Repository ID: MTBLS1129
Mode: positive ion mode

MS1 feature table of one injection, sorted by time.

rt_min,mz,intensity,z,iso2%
4.14,598.210,1.2e4,-,-
4.14,598.047,1.2e4,-,-
4.14,590.871,1.0e4,-,-
4.14,709.249,1.0e4,-,-
4.14,718.052,9.6e3,-,-
4.14,893.296,9.4e3,-,-
4.14,606.209,8.9e3,-,-
4.14,881.046,8.9e3,-,-
4.14,595.531,8.9e3,-,-
4.14,710.832,8.7e3,-,-
4.14,598.704,8.6e3,3,-
4.14,588.689,8.4e3,-,-
4.14,719.044,8.0e3,-,-
4.14,714.045,7.4e3,-,-
4.14,719.238,6.8e3,-,-
4.14,714.246,6.4e3,-,-
4.14,542.367,6.4e3,-,-
4.14,596.192,5.9e3,-,-
4.14,598.376,5.8e3,-,-
4.14,599.701,5.6e3,-,-
4.14,726.257,2.2e4,-,-
4.14,726.458,2.1e4,-,-
4.14,608.880,2.0e4,3,-
4.14,727.248,1.9e4,1,-
4.14,727.449,1.7e4,-,-
4.14,903.312,1.4e4,2,-
4.14,726.657,1.4e4,-,-
4.14,903.564,1.4e4,-,-
4.14,718.248,1.4e4,-,-
4.14,727.050,1.2e4,1,-
4.14,726.055,1.1e4,-,-
4.14,892.054,1.0e4,2,-
4.14,727.650,9.9e3,-,-
4.14,904.551,9.9e3,-,-
4.14,893.546,9.4e3,-,-
4.14,914.066,9.2e3,2,-
4.14,612.882,8.9e3,-,-
4.14,601.383,8.5e3,-,-
4.14,598.869,8.3e3,-,-
4.14,605.213,7.7e3,-,-
4.14,726.859,7.2e3,-,-
4.14,606.374,7.1e3,-,-
4.14,988.942,7.0e3,-,-
4.14,736.653,6.8e3,-,-
4.14,904.301,6.6e3,2,-
4.14,612.203,6.3e3,-,-
4.14,239.969,5.7e3,-,-
4.14,727.847,4.9e3,-,-
4.15,616.217,2.3e4,3,-
4.15,735.062,2.0e4,-,-
4.15,735.261,1.9e4,-,-
4.15,608.057,1.8e4,3,-
4.15,617.213,1.6e4,2,-
4.15,616.061,1.5e4,-,-
4.15,736.054,1.5e4,1,-
4.15,615.391,1.4e4,-,-
4.15,736.255,1.4e4,-,-
4.15,609.874,1.4e4,3,-
4.15,735.463,1.3e4,-,-
4.15,612.717,1.1e4,3,-
4.15,735.857,1.1e4,-,-
4.15,915.804,1.0e4,-,-
4.15,736.454,8.8e3,-,-
4.15,605.381,8.7e3,-,-
4.15,624.382,8.2e3,3,-
4.15,989.004,7.6e3,1,-
4.15,735.663,7.3e3,-,-
4.15,903.059,7.0e3,-,-
4.15,610.702,6.6e3,-,-
4.15,990.817,6.3e3,-,-
4.15,612.558,5.9e3,-,-
4.15,925.073,5.9e3,2,-
4.15,946.383,5.8e3,-,-
4.15,934.138,5.1e3,-,-
4.15,623.554,1.9e4,3,-
4.15,988.763,1.9e4,-,-
4.15,743.868,1.6e4,-,-
4.15,622.728,1.5e4,-,-
4.15,744.269,1.3e4,-,-
4.15,925.325,1.2e4,-,-
4.15,914.316,1.2e4,2,-
4.15,745.059,1.0e4,-,-
4.15,620.226,1.0e4,-,-
4.15,734.863,1.0e4,-,-
4.15,623.395,9.9e3,-,-
4.15,620.064,9.7e3,-,-
4.15,617.548,8.7e3,-,-
4.15,613.711,8.5e3,-,-
4.15,743.668,8.5e3,-,-
4.15,745.260,7.6e3,-,-
4.15,624.885,7.5e3,-,-
4.15,926.564,7.2e3,-,-
4.15,620.387,6.6e3,3,-
4.15,990.945,6.4e3,-,-
4.15,688.552,6.3e3,-,-
4.15,621.215,6.1e3,-,-
4.15,619.213,5.5e3,2,-
4.15,626.713,5.3e3,2,-
4.15,749.266,4.1e3,-,-
4.16,744.068,1.7e4,-,-
4.16,752.872,1.5e4,-,-
4.16,752.671,1.5e4,-,-
4.16,630.070,1.4e4,3,-
4.16,630.895,1.4e4,2,-
4.16,753.865,1.2e4,-,-
4.16,744.859,1.2e4,1,-
4.16,753.662,1.1e4,-,-
4.16,753.075,9.3e3,-,-
4.16,936.579,9.2e3,-,-
4.16,744.659,8.6e3,-,-
4.16,627.566,8.6e3,-,-
4.16,841.339,8.2e3,-,-
4.16,936.829,7.7e3,-,-
4.16,635.723,6.8e3,-,-
4.16,948.574,6.6e3,2,-
4.16,925.827,6.5e3,-,-
4.16,992.114,6.5e3,-,-
4.16,543.481,5.3e3,-,-
4.16,537.198,4.5e3,-,-
4.16,634.216,4.3e3,-,-
4.16,637.570,2.1e4,3,-
4.16,638.231,1.4e4,3,-
4.16,761.478,1.3e4,-,-
4.16,947.337,1.1e4,2,-
4.16,761.676,1.1e4,-,-
4.16,762.669,1.0e4,-,-
4.16,638.075,9.9e3,-,-
4.16,639.223,9.8e3,-,-
4.16,761.878,9.1e3,1,-
4.16,637.404,8.7e3,-,-
4.16,947.585,8.4e3,-,-
4.16,752.470,8.2e3,1,-
4.16,958.597,8.0e3,-,-
4.16,631.559,7.8e3,3,-
4.16,627.730,7.3e3,-,-
4.16,549.917,6.9e3,-,-
4.16,634.725,6.5e3,-,-
4.16,722.475,6.0e3,-,-
4.16,635.071,5.7e3,-,-
4.16,550.628,5.1e3,-,-
4.16,550.482,5.0e3,-,-
4.16,771.678,4.8e3,-,-
4.17,638.397,1.9e4,3,-
4.17,645.078,1.8e4,-,-
4.17,645.734,1.7e4,3,-
4.17,644.910,1.6e4,3,-
4.17,762.470,1.0e4,-,-
4.17,770.283,1.0e4,-,-
4.17,779.292,1.0e4,-,-
4.17,771.476,9.5e3,-,-
4.17,761.279,8.3e3,-,-
4.17,771.274,8.1e3,-,-
4.17,958.349,8.1e3,2,-
4.17,644.740,8.0e3,-,-
4.17,634.901,7.8e3,-,-
4.17,770.686,7.7e3,-,-
4.17,780.279,7.4e3,-,-
4.17,645.411,7.1e3,-,-
4.17,556.063,7.0e3,-,-
4.17,549.774,6.9e3,-,-
4.17,771.076,6.7e3,-,-
4.17,500.323,6.5e3,-,-
4.17,556.771,6.4e3,-,-
4.17,555.925,5.8e3,-,-
4.17,770.080,5.7e3,-,-
4.17,642.067,5.1e3,-,-
4.17,555.498,4.6e3,-,-
4.17,652.412,1.6e4,2,-
4.17,558.608,1.5e4,-,-
4.17,652.248,1.4e4,3,-
4.17,653.239,1.4e4,2,-
4.17,653.073,1.3e4,3,-
4.17,738.715,1.1e4,-,-
4.17,770.479,9.2e3,-,-
4.17,797.108,9.1e3,-,-
4.17,646.728,8.4e3,-,-
4.17,780.082,8.2e3,-,-
4.17,779.086,7.9e3,-,-
4.17,652.081,7.5e3,-,-
4.17,562.354,7.1e3,-,-
4.17,556.207,6.9e3,-,-
4.17,969.599,6.6e3,-,-
4.17,561.789,6.5e3,-,-
4.17,563.205,6.4e3,-,-
4.17,562.496,6.4e3,-,-
4.17,659.415,6.2e3,-,-
4.17,762.269,6.1e3,-,-
4.17,652.745,6.0e3,-,-
4.17,561.645,5.7e3,-,-
4.17,642.237,5.6e3,-,-
4.17,649.579,5.4e3,-,-
4.17,969.354,5.4e3,2,-
4.17,653.581,5.3e3,-,-
4.17,856.416,5.2e3,-,-
4.17,569.352,4.9e3,-,-
4.17,563.062,4.7e3,-,-
4.17,561.378,3.6e3,-,-
4.18,659.585,1.4e4,3,-
4.18,660.575,1.2e4,-,-
4.18,660.409,1.1e4,3,-
4.18,667.749,1.0e4,3,-
4.18,568.786,8.6e3,-,-
4.18,568.642,7.6e3,-,-
4.18,788.292,7.6e3,-,-
4.18,661.237,7.3e3,-,-
4.18,788.094,7.1e3,-,-
4.18,568.930,6.3e3,-,-
4.18,660.088,6.1e3,-,-
4.18,654.067,6.1e3,-,-
4.18,568.077,5.9e3,-,-
4.18,567.936,5.8e3,-,-
4.18,569.496,5.6e3,-,-
4.18,980.606,5.3e3,-,-
4.18,574.785,5.2e3,-,-
4.18,668.743,5.1e3,-,-
4.18,992.849,5.1e3,-,-
4.18,562.637,5.0e3,-,-
4.18,980.358,4.7e3,-,-
4.18,779.695,4.1e3,-,-
4.18,778.883,3.9e3,-,-
4.18,659.754,1.3e4,2,-
4.18,667.091,1.2e4,-,-
4.18,666.922,8.5e3,3,-
4.18,796.900,8.0e3,-,-
4.18,575.073,7.9e3,-,-
4.18,674.427,7.6e3,-,-
4.18,574.930,7.4e3,-,-
4.18,667.583,6.4e3,3,-
4.18,575.785,6.3e3,-,-
4.18,581.220,6.2e3,-,-
4.18,581.365,6.1e3,-,-
4.18,580.657,5.9e3,-,-
4.18,991.353,5.8e3,2,-
4.18,992.589,5.8e3,-,-
4.18,575.217,5.4e3,-,-
4.18,797.495,5.2e3,-,-
4.18,668.577,5.2e3,-,-
4.18,574.367,5.1e3,-,-
4.18,788.694,4.7e3,-,-
4.18,582.070,4.3e3,-,-
4.18,568.496,4.3e3,-,-
4.18,661.405,3.9e3,-,-
4.19,674.257,8.3e3,3,-
4.19,675.253,7.4e3,-,-
4.19,587.651,6.7e3,-,-
4.19,681.764,6.5e3,2,-
4.19,580.797,6.1e3,-,-
4.19,593.943,6.1e3,-,-
4.19,805.907,5.3e3,-,-
4.19,586.803,5.2e3,-,-
4.19,586.946,5.0e3,-,-
4.19,574.224,4.8e3,-,-
4.19,580.511,4.8e3,-,-
4.19,806.492,4.7e3,-,-
4.19,814.510,4.7e3,-,-
4.19,674.758,4.3e3,3,-
4.19,581.790,3.6e3,-,-
4.19,588.361,3.5e3,-,-
4.19,676.083,3.5e3,-,-
4.19,587.512,5.9e3,-,-
4.19,681.597,5.6e3,3,-
4.19,682.420,5.5e3,3,-
4.19,587.797,5.3e3,-,-
4.19,805.703,5.3e3,-,-
4.19,593.801,4.9e3,-,-
4.19,689.269,4.3e3,3,-
4.19,587.091,3.9e3,-,-
4.19,593.375,3.0e3,-,-
4.20,689.762,4.9e3,3,-
4.20,600.234,4.4e3,-,-
4.20,696.438,4.1e3,-,-
4.20,690.757,3.7e3,-,-
4.20,599.522,3.7e3,-,-
4.20,703.612,3.5e3,-,-
4.20,600.375,3.4e3,-,-
4.20,696.272,3.3e3,-,-
4.20,599.383,3.3e3,-,-
4.20,599.950,3.1e3,-,-
4.20,688.769,2.9e3,3,-
4.20,282.907,2.8e3,-,-
4.20,606.522,4.1e3,-,-
4.20,606.379,3.5e3,-,-
4.20,605.812,3.5e3,-,-
4.20,703.778,3.4e3,-,-
4.20,697.268,3.3e3,-,-
4.20,721.480,3.2e3,-,-
4.21,612.811,3.3e3,-,-
4.21,611.958,2.9e3,-,-
4.21,487.156,3.1e3,-,-
4.22,266.174,6.0e3,-,-
4.23,257.975,3.2e3,-,-
4.23,261.110,2.8e3,-,-
4.24,757.256,4.8e3,-,-
4.25,934.486,3.7e3,-,-
4.25,307.179,5.7e3,-,-
4.25,854.948,3.5e3,-,-
4.26,786.419,1.2e4,-,-
4.26,932.581,3.9e3,-,-
4.26,786.732,3.6e3,-,-
4.26,932.761,3.5e3,-,-
4.26,730.321,3.3e3,-,-
4.26,929.313,2.2e4,-,-
4.26,786.266,1.4e4,-,-
4.26,929.492,1.0e4,-,-
4.26,852.116,8.8e3,-,-
4.26,314.137,4.0e3,-,-
4.26,931.125,3.1e3,-,-
4.27,932.946,3.8e3,-,-
4.27,932.488,3.6e3,-,-
4.27,845.619,3.1e3,-,-
4.27,786.574,7.1e3,-,-
4.27,439.163,4.9e3,-,-
4.28,479.141,1.6e4,1,103
4.28,929.405,1.4e4,-,-
4.28,247.244,1.3e4,-,-
4.28,854.861,3.9e3,-,-
4.29,290.075,6.6e3,-,-
4.29,202.215,5.2e3,-,-
4.29,797.108,3.5e3,-,-
4.30,353.230,4.6e3,-,-
4.31,257.979,3.3e3,-,-
4.31,760.580,4.6e3,-,-
4.32,802.412,3.0e3,-,-
4.33,761.599,3.1e3,-,-
4.35,199.182,1.2e4,-,-
4.35,262.236,4.9e3,-,-
4.36,918.315,3.5e3,-,-
4.36,738.437,1.1e4,1,-
4.36,255.942,1.1e4,-,-
4.37,430.294,9.7e3,1,-
4.37,504.263,4.4e3,-,-
4.37,488.295,4.4e3,-,-
4.38,412.282,1.3e4,1,-
4.38,252.633,4.3e3,-,-
4.38,841.335,3.4e3,-,-
4.39,245.135,4.9e3,-,-
4.39,851.616,3.6e3,-,-
4.39,163.075,3.3e3,-,-
4.39,323.080,3.0e3,-,-
4.40,246.151,8.4e3,-,-
4.40,245.138,5.4e3,-,-
4.42,929.312,3.3e3,-,-
4.43,282.903,2.8e3,-,-
4.43,255.942,1.2e4,-,-
4.43,760.587,4.5e3,-,-
4.44,61.010,2.7e3,-,-
4.45,742.456,6.0e3,1,-
4.46,255.945,1.2e4,-,-
4.47,239.966,7.7e3,-,-
4.51,318.878,9.8e3,-,-
4.51,280.099,7.2e3,-,-
4.52,927.219,2.8e3,-,-
4.53,141.958,4.2e3,-,-
4.53,927.349,3.0e3,-,-
4.53,181.122,2.8e3,-,-
4.54,627.532,3.3e3,-,-
4.56,557.220,6.5e3,-,-
4.57,860.112,4.2e3,-,-
4.57,282.907,3.5e3,-,-
4.59,257.975,4.3e3,-,-
4.60,287.173,8.8e3,-,-
4.60,760.584,4.4e3,-,-
4.60,265.193,3.9e3,-,-
4.62,367.135,7.3e3,-,-
4.64,290.944,4.2e3,-,-
4.65,250.177,8.6e3,-,-
4.65,171.992,3.4e3,-,-
4.65,219.896,4.1e3,-,-
4.67,301.076,3.1e3,-,-
4.67,279.092,9.2e3,-,-
4.67,362.192,5.1e3,-,-
4.68,90.526,3.3e3,-,-
4.69,128.019,1.1e4,-,-
4.69,90.506,3.1e3,-,-
4.70,271.188,7.6e3,-,-
4.70,256.954,2.9e3,-,-
4.72,344.212,4.1e3,-,-
4.72,247.176,3.5e3,-,-
4.74,760.583,4.1e3,-,-
4.74,308.125,4.1e3,-,-
4.74,236.999,2.8e3,-,-
4.75,219.896,3.9e3,-,-
4.75,165.046,3.7e3,-,-
4.77,231.907,5.6e3,-,-
4.78,90.526,3.4e3,-,-
4.78,359.289,6.6e3,1,-
4.78,156.041,4.7e3,-,-
4.82,160.987,6.9e3,-,-
4.83,353.157,1.4e4,1,-
4.83,355.263,5.6e3,1,-
4.83,348.201,2.8e3,-,-
4.84,115.962,2.8e3,-,-
4.85,142.976,2.2e4,-,-
4.85,239.966,8.7e3,-,-
4.86,365.279,3.8e3,-,-
4.87,255.157,3.5e3,-,-
4.90,414.300,1.3e4,1,-
4.90,239.969,8.5e3,-,-
4.90,171.140,3.3e3,-,-
4.91,256.263,2.9e3,-,-
